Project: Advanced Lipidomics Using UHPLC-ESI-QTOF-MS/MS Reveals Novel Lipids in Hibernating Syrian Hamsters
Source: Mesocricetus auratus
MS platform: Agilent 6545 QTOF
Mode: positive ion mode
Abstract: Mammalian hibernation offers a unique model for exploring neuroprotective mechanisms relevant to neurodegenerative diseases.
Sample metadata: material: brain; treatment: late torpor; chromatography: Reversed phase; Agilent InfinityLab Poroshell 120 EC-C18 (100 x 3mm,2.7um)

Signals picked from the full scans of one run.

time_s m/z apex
172 566.345 1.8e3
172 623.317 1.6e3
172 487.408 8.3e2
172 538.359 8.2e2
173 622.371 1.9e3
173 462.291 9.4e2
174 548.296 4.8e3
174 484.381 3.7e3
174 570.277 2.7e3
174 654.433 2.5e3
174 592.259 1.5e3
174 694.427 1.0e3
174 634.372 9.8e2
174 387.331 8.3e2
175 410.373 2.3e3
175 522.319 1.6e3
175 562.359 1.4e3
175 673.420 1.4e3
175 504.307 1.4e3
175 608.357 1.3e3
175 447.309 1.2e3
175 299.269 1.1e3
175 531.400 8.3e2
175 732.408 8.2e2
176 680.448 5.6e3
176 604.360 3.6e3
176 510.354 2.9e3
176 518.324 1.0e3
176 256.264 8.6e2
176 692.414 8.3e2
176 281.252 8.2e2
176 129.110 7.7e2
176 626.338 7.6e2
177 485.390 1.3e3
177 702.432 8.5e2
177 636.351 7.9e2
177 312.290 7.7e2
177 618.377 7.5e2
178 282.279 3.2e3
178 536.334 1.1e3
